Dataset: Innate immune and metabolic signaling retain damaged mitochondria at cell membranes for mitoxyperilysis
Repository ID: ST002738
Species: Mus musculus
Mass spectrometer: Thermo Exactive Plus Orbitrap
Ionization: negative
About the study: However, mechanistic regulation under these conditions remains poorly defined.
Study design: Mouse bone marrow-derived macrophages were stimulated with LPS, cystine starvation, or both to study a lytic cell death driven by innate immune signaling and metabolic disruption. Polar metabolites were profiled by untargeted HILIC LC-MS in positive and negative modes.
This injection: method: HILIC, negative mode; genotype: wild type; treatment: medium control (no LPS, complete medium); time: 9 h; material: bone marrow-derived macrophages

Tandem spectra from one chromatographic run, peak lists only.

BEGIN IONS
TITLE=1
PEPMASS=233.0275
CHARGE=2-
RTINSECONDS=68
54.084 39
54.392 44
62.668 37
62.987 41
63.899 34
69.520 39
72.908 36
73.695 38
74.455 42
78.188 35
89.148 47
106.626 40
107.417 39
108.022 41
118.265 46
124.031 43
127.501 40
142.229 41
149.570 46
183.218 45
185.531 47
233.028 999
241.711 55
END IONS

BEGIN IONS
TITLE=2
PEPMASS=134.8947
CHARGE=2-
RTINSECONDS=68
55.221 33
58.653 40
134.895 999
144.065 54
151.353 42
END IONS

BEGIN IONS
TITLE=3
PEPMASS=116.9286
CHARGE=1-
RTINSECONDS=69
73.029 6
99.926 111
116.929 999
END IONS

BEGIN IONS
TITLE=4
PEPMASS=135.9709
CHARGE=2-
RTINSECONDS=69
64.162 5
69.282 5
69.924 5
75.280 5
80.965 75
86.147 5
86.901 5
89.422 5
90.338 5
91.633 6
98.666 5
103.627 5
105.960 29
109.942 93
135.971 999
142.261 7
END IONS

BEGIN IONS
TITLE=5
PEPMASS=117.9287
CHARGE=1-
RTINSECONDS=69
56.004 7
63.065 9
94.029 10
100.926 103
105.106 8
117.929 999
END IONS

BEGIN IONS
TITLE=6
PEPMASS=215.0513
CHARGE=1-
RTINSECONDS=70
59.013 18
192.065 18
215.052 999
END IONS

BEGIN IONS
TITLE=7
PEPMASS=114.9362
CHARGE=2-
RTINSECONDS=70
97.931 18
114.937 999
END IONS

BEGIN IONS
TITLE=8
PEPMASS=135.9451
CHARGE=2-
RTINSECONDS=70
59.214 92
68.566 74
68.664 81
73.935 85
75.651 86
77.606 84
80.965 940
84.974 74
85.350 93
105.960 202
109.942 996
112.089 93
115.505 81
115.510 82
122.332 88
133.795 94
135.945 999
142.186 89
144.162 84
154.359 95
END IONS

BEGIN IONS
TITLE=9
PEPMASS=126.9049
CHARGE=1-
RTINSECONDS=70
52.948 27
52.986 26
76.042 27
79.892 29
126.905 999
END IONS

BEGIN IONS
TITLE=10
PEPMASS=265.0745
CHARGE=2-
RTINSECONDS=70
53.415 88
58.232 105
59.013 549
63.448 84
63.706 87
66.910 100
66.973 91
68.399 84
76.601 114
78.982 112
79.328 117
81.940 128
96.960 999
141.845 123
147.609 127
148.623 106
150.125 111
154.311 123
177.006 128
268.532 146
END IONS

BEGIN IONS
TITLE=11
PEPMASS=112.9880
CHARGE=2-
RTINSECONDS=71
58.328 130
59.563 145
62.928 145
68.995 999
69.301 129
75.688 143
95.952 175
114.534 145
END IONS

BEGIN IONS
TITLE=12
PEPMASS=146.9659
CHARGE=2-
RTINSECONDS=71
61.988 999
END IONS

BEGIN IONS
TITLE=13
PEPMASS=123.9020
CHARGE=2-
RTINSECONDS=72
56.839 8
62.674 8
62.977 8
63.916 8
69.460 10
84.593 9
85.100 10
85.408 10
105.038 12
123.902 999
128.506 11
END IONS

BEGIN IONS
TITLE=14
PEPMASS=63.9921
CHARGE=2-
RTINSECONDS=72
63.962 29
63.992 999
END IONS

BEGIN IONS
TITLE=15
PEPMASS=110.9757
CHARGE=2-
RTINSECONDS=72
61.705 8
68.204 8
79.957 106
87.173 9
90.959 9
95.934 38
95.952 25
110.976 999
END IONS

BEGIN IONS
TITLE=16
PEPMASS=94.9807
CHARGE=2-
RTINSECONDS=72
54.400 9
55.477 10
55.723 10
67.030 13
67.436 10
67.800 10
69.814 12
69.816 10
71.920 10
72.807 12
73.675 11
76.364 10
76.970 46
78.202 13
79.957 261
80.612 10
90.434 10
91.633 14
94.981 999
96.580 12
108.550 11
113.905 12
END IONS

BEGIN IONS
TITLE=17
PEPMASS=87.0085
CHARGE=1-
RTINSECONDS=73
50.397 716
51.109 757
51.578 701
53.247 776
54.702 951
57.587 840
57.832 819
58.560 839
59.008 999
60.455 847
61.459 879
67.443 920
72.744 847
END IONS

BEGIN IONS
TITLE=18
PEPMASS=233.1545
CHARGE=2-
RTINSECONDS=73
54.270 33
58.745 32
61.431 33
61.436 34
61.532 32
63.706 30
65.614 36
74.740 31
83.515 32
110.904 41
120.050 47
136.331 38
140.008 35
141.173 35
168.588 38
222.563 40
233.155 999
END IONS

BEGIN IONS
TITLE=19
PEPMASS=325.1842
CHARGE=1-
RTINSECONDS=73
54.899 43
58.083 40
62.958 36
93.954 43
117.055 49
166.995 50
181.214 51
213.121 52
215.936 43
226.006 46
325.185 999
END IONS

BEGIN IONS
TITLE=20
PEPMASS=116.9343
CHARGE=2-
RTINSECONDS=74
73.029 34
99.926 695
116.934 999
END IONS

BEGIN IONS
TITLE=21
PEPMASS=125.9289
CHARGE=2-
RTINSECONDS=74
53.255 19
73.283 20
77.669 19
78.173 20
83.272 19
84.539 24
107.193 20
120.015 22
121.740 23
125.929 999
128.263 21
128.474 22
133.303 20
135.881 25
END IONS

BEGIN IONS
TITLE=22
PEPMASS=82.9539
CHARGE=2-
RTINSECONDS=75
60.814 8
65.984 8
66.959 45
76.463 9
82.954 999
90.027 9
91.634 14
97.821 8
101.047 9
END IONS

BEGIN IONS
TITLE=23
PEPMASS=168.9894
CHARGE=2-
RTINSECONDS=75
54.085 60
59.418 51
60.029 50
65.827 60
67.400 60
70.603 58
80.791 61
107.682 62
112.452 62
168.990 999
END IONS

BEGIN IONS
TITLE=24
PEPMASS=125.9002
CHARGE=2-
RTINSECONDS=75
52.028 17
56.617 17
69.440 17
71.666 21
95.455 21
103.827 23
105.967 21
114.092 24
125.900 999
135.952 21
END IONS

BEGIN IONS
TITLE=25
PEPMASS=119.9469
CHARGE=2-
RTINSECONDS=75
54.840 22
55.704 24
61.988 999
64.007 21
66.478 21
76.214 26
79.957 64
87.389 28
100.391 28
119.947 52
END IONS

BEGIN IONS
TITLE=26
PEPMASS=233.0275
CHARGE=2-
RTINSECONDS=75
50.199 43
51.343 55
54.155 41
61.037 47
61.454 53
61.810 53
64.073 47
72.474 55
83.418 62
87.267 54
103.005 71
107.944 68
112.616 59
127.701 58
141.002 80
147.247 58
150.565 64
233.028 999
249.561 66
250.053 62
END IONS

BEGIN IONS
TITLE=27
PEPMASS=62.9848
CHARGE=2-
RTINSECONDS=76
62.985 999
62.992 342
END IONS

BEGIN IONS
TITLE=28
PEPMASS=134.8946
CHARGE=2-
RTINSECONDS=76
51.102 33
51.705 32
54.739 30
63.073 44
65.069 42
67.870 36
73.320 45
76.253 37
100.626 37
129.950 44
134.895 999
END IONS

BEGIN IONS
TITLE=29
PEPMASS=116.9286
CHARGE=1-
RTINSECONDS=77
73.029 7
99.926 100
116.929 999
END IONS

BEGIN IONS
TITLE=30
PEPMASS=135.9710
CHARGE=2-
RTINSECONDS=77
78.269 5
79.957 8
80.342 6
80.965 66
83.782 6
91.632 5
105.960 13
109.210 6
109.942 68
122.407 5
128.410 5
135.971 999
END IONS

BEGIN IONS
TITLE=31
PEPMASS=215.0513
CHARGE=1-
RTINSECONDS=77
68.081 17
97.934 21
156.931 19
215.052 999
END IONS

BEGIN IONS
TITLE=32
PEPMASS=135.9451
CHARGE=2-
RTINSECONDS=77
80.965 785
105.960 186
109.942 801
135.945 999
END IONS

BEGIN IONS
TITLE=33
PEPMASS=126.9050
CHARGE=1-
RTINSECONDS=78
51.472 23
52.874 24
59.859 23
68.645 21
84.507 27
86.235 27
98.613 28
99.205 28
105.695 28
106.453 25
118.399 26
126.905 999
END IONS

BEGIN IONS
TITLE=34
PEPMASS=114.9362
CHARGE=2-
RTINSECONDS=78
71.014 6
97.931 7
114.937 999
END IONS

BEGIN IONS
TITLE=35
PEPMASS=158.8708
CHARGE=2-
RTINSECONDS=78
64.066 52
65.541 62
69.389 57
76.955 56
77.451 61
83.220 55
84.049 55
96.636 71
104.340 58
105.273 65
116.737 59
123.902 999
130.201 62
141.423 71
153.414 67
END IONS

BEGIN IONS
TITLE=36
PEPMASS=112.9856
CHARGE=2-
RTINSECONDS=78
50.880 73
53.154 62
59.232 99
65.594 71
68.995 999
75.795 71
82.413 79
83.651 70
84.993 72
85.361 80
86.063 81
89.301 76
95.867 72
95.952 148
96.847 89
97.836 90
110.722 77
110.726 81
112.988 88
121.707 82
END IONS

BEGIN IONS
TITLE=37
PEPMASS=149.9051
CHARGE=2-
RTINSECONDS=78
51.463 33
57.607 34
63.032 40
65.971 37
73.985 40
84.822 38
92.963 42
93.818 40
95.371 45
97.567 41
105.604 39
105.955 78
114.936 999
124.008 57
127.929 43
129.016 41
END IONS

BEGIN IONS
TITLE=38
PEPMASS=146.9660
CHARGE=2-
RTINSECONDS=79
61.988 999
END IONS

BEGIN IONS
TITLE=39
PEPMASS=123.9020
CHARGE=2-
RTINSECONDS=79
54.178 7
60.422 7
63.696 7
66.929 7
66.965 8
76.732 8
78.454 8
91.359 7
93.137 10
123.902 999
133.760 8
END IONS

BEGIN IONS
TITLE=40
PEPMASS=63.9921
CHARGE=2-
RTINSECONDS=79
63.962 28
63.992 999
END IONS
